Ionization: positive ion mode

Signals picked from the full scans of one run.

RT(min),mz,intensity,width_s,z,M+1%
17.15,591.558,5.7e1,9,-,-
17.15,595.586,5.0e1,7,-,-
17.15,524.515,4.9e1,15,-,-
17.15,637.641,4.6e1,12,-,-
17.15,656.612,4.1e1,6,-,-
17.15,508.486,3.6e1,17,-,-
17.15,639.550,2.2e1,3,-,-
17.15,484.480,2.2e1,3,-,-
17.15,726.659,2.0e1,5,-,-
17.16,605.578,6.5e1,9,-,-
17.16,536.512,5.5e1,6,-,-
17.16,546.495,4.4e1,35,-,-
17.16,520.486,3.2e1,12,-,-
17.16,186.146,2.0e1,3,-,-
17.16,331.211,1.7e1,7,-,-
17.17,652.674,6.1e1,9,-,-
17.17,700.672,4.2e1,5,-,-
17.17,659.616,4.2e1,14,-,-
17.17,556.580,3.9e1,5,-,-
17.17,551.520,3.9e1,7,-,-
17.17,598.610,3.4e1,10,-,-
17.17,572.517,3.0e1,8,-,-
17.17,710.685,2.9e1,4,-,-
17.17,514.534,2.0e1,9,-,-
17.17,811.484,1.8e1,3,-,-
17.17,664.666,8.0e1,14,-,-
17.17,644.609,6.8e1,12,-,-
17.17,540.544,5.7e1,32,-,-
17.17,688.670,5.0e1,10,-,-
17.17,635.622,4.9e1,4,-,-
17.17,534.496,4.2e1,20,-,-
17.17,215.125,3.7e1,2,-,-
17.17,537.514,3.4e1,6,-,-
17.17,655.591,2.8e1,7,-,-
17.17,545.476,2.3e1,6,-,-
17.17,383.271,1.7e1,6,-,-
17.18,443.327,7.7e1,19,1,29
17.18,644.599,6.0e1,7,-,-
17.18,600.544,5.8e1,6,-,-
17.18,603.563,5.3e1,9,-,-
17.18,647.615,5.0e1,14,-,-
17.18,696.642,4.0e1,5,-,-
17.18,496.483,3.7e1,7,-,-
17.18,673.636,3.6e1,11,-,-
17.18,559.489,2.6e1,7,-,-
17.18,748.759,2.3e1,3,-,-
17.18,365.887,1.9e1,3,-,-
17.19,617.576,4.7e1,12,-,-
17.19,661.638,4.1e1,5,-,-
17.19,534.503,4.1e1,6,-,-
17.19,601.548,3.9e1,5,-,-
17.19,571.481,3.6e1,9,-,-
17.19,339.351,3.0e1,5,-,-
17.19,506.463,2.7e1,14,-,-
17.19,197.974,2.2e1,3,-,-
17.19,102.090,2.1e1,18,-,-
17.20,630.590,7.1e1,13,-,-
17.20,624.647,6.9e1,4,-,-
17.20,552.540,6.6e1,4,-,-
17.20,368.387,6.0e1,7,-,-
17.20,651.655,4.1e1,7,-,-
17.20,659.626,3.7e1,7,-,-
17.20,492.449,2.6e1,8,-,-
17.20,359.240,2.0e1,5,-,-
17.21,158.966,7.8e1,35,-,-
17.21,560.516,5.1e1,6,-,-
17.21,672.627,4.8e1,3,-,-
17.21,535.487,2.9e1,3,-,-
17.21,498.504,2.8e1,5,-,-
17.21,521.484,2.2e1,5,-,-
17.21,738.708,2.2e1,9,-,-
17.22,577.547,6.0e1,17,-,-
17.22,526.535,5.6e1,7,-,-
17.22,675.649,4.7e1,5,-,-
17.22,584.610,3.3e1,6,-,-
17.22,667.577,2.6e1,3,-,-
17.22,519.470,2.0e1,5,-,-
17.23,678.684,6.7e1,9,-,-
17.23,642.596,4.9e1,6,-,-
17.23,553.539,4.2e1,4,-,-
17.23,531.392,4.1e1,9,-,-
17.23,146.983,3.3e1,14,-,-
17.23,575.411,3.2e1,8,-,-
17.23,585.499,3.0e1,7,-,-
17.23,619.427,2.9e1,3,-,-
17.23,369.395,1.7e1,4,-,-
17.23,674.653,6.2e1,5,-,-
17.23,602.563,5.9e1,5,-,-
17.23,637.636,5.1e1,8,-,-
17.23,565.548,4.7e1,16,-,-
17.23,718.703,4.6e1,7,1,66
17.23,714.681,3.6e1,5,-,-
17.23,541.550,2.6e1,10,-,-
17.23,186.149,2.4e1,6,-,-
17.23,471.327,2.3e1,7,-,-
17.23,103.958,2.2e1,7,-,-
17.23,525.522,2.2e1,3,-,-
17.24,624.637,7.4e1,5,-,-
17.24,531.383,5.1e1,6,-,-
17.24,661.630,5.0e1,4,-,-
